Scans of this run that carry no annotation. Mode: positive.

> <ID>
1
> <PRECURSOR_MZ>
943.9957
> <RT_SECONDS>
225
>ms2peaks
943.9872: 999; 502.9893: 124
559.1452: 117; 253.9498: 102
602.0019: 97; 508.8875: 86
293.0052: 82; 720.2952: 80
665.3051: 62; 294.1964: 60
691.9630: 58; 763.9012: 58
886.9210: 53; 625.8867: 44

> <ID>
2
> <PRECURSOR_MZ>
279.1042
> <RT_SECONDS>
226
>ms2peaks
173.0417: 999; 149.0216: 522
164.9291: 356; 157.0432: 294
108.0758: 228; 107.0707: 207
193.1200: 207; 174.0466: 200
261.0120: 190; 219.1123: 183
262.2375: 135; 117.0631: 104
260.2151: 97; 263.2462: 86

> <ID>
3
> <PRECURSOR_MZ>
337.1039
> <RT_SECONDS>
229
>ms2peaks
337.1074: 999; 315.1764: 174
113.1316: 168; 161.0156: 168
194.8598: 165; 275.1917: 149
331.2097: 134; 220.1408: 125
277.1371: 106; 276.1948: 84

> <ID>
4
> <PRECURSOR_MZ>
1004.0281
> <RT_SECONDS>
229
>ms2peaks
943.9960: 999; 944.9869: 408
945.9929: 105; 946.9840: 97
378.0538: 79; 107.9693: 70
507.8597: 63; 463.8385: 52
622.7411: 52; 943.9054: 46
267.1206: 42; 675.8222: 40
892.0318: 30; 741.9927: 27

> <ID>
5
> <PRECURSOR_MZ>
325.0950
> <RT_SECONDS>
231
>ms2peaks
325.0922: 999; 149.0897: 245
265.1045: 245; 145.0192: 222
142.0636: 171; 298.0584: 164
265.2531: 155; 300.2008: 145
282.9545: 132; 289.1750: 129
323.1797: 122; 323.2502: 113
205.0341: 103; 288.1517: 97

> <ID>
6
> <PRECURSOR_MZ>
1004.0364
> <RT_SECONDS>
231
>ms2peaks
943.9965: 999; 944.9729: 362
175.0175: 130; 345.7661: 116
84.0826: 114; 724.0275: 112
301.1840: 110; 399.1812: 88
815.7694: 82; 697.7210: 80
461.2263: 78; 288.2009: 76
401.7032: 74; 708.9485: 64

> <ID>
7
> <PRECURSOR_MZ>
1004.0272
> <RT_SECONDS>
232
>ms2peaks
943.9919: 999; 944.9963: 316
84.0753: 103; 575.1981: 98
945.0678: 96; 620.9800: 93
525.1177: 81; 503.1813: 77
721.2897: 76; 945.9827: 76
80.9472: 72; 225.0685: 72
528.7697: 60; 783.4490: 57

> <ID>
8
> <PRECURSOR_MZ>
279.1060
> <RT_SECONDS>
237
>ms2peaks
173.0427: 999; 214.0689: 180
223.0960: 173; 262.2470: 173
279.1078: 167; 81.0370: 153
99.0050: 148; 225.1804: 140
243.0735: 138; 261.1520: 136
245.2139: 132; 107.0740: 127
233.1278: 127; 277.1867: 125

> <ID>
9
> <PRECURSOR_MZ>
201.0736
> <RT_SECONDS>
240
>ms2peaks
201.0760: 999; 91.0403: 826
153.9782: 518; 166.1103: 468
183.1154: 413; 176.9838: 296

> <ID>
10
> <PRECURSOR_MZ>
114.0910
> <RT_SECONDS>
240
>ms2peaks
114.0908: 999

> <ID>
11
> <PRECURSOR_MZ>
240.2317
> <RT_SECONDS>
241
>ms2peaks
240.2326: 999; 195.1225: 251
95.0817: 88; 166.1070: 82
129.0489: 17

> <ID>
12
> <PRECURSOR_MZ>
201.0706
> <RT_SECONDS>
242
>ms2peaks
201.0734: 999; 182.0861: 364
146.0660: 354; 149.0210: 325
91.0399: 305

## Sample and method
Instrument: maXis
Preparation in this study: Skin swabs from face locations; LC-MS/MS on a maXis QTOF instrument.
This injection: run type: pooled QC
Dataset: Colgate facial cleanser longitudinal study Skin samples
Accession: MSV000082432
